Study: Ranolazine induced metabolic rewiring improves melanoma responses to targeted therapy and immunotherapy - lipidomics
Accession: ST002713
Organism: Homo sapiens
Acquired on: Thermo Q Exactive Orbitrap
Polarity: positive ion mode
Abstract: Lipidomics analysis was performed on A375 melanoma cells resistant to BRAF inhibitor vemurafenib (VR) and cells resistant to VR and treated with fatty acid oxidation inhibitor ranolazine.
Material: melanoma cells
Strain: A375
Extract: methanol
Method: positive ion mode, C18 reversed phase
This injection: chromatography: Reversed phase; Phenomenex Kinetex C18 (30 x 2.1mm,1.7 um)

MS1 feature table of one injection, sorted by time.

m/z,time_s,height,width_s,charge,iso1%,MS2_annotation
898.7848,214,9.4e5,6,1,55,C55H105NNaO6+
922.7857,214,9.3e5,5,1,60,
664.6032,214,9.1e5,4,1,52,C45H78NO2+
719.5738,214,7.4e5,5,1,56,
872.7698,214,6.0e5,5,1,63,
948.8011,214,5.3e5,5,1,73,
846.7546,214,5.1e5,5,1,51,
796.7386,214,4.3e5,6,-,-,
697.5915,214,3.7e5,8,1,54,
369.3518,215,4.4e7,9,1,30,C27H45+
717.6370,215,1.2e7,5,1,43,
690.6178,215,7.2e6,5,1,52,
848.7699,215,1.7e6,5,1,59,
874.7851,215,1.5e6,5,1,62,
924.8001,215,1.1e6,5,1,61,
900.8000,215,9.5e5,5,1,52,
822.7540,215,9.4e5,5,1,54,
950.8161,215,6.4e5,5,1,62,
721.5890,215,6.3e5,5,1,59,
243.2109,215,4.7e5,9,1,19,C18H27+
147.1169,215,4.3e5,9,-,-,
175.1483,215,3.7e5,9,-,-,C13H19+
836.7699,215,3.6e5,5,-,-,
666.6185,216,1.8e6,5,1,48,CE 18:2; C45H76O2 [M+NH4]+
742.6497,216,1.5e6,4,1,51,CE 24:6; C51H80O2 [M+NH4]+
850.7845,216,1.4e6,6,1,57,
926.8142,216,7.1e5,5,1,62,C59H108NO6+
358.2018,216,6.2e5,99,1,30,C21H24O4 [M+NH4]+
161.1326,216,5.4e5,9,1,16,C12H17+
824.7681,216,4.9e5,6,1,49,
338.3421,216,4.8e5,101,1,25,C22H44NO+
952.8301,216,4.3e5,6,-,-,
862.7851,216,4.1e5,5,-,-,
744.6651,217,2.7e6,5,1,57,
693.6376,217,2.4e6,5,1,37,
876.8007,217,1.6e6,5,1,61,
902.8162,217,1.0e6,5,1,64,TG 54:3; C57H104O6 [M+NH4]+
668.6344,219,1.2e6,4,1,48,
1319.2346,219,5.0e5,4,1,93,
772.6951,220,3.5e5,5,-,-,
155.1545,228,3.8e5,104,-,-,
130.1593,243,1.3e6,106,-,-,C8H20N+
169.0861,276,4.0e5,105,-,-,C9H13O3+
376.2123,277,7.2e5,90,1,25,Bisphenol A (2;3-dihydroxypropyl) glycidyl ether; C21H26O5 [M+NH4]+
209.1175,277,6.2e5,98,1,13,C12H17O3+
132.1385,284,9.7e6,107,-,-,C7H18NO+
394.2229,284,8.9e5,86,1,22,
146.1541,286,1.3e6,64,1,9,C8H20NO+
180.1021,286,3.2e5,9,-,-,
249.2538,288,7.0e6,9,1,14,
235.2382,288,6.2e6,9,1,13,
263.2695,288,2.8e6,8,1,16,
133.1418,288,1.1e6,38,1,3,
221.2226,289,1.2e6,8,1,12,
193.1914,289,3.2e5,7,-,-,
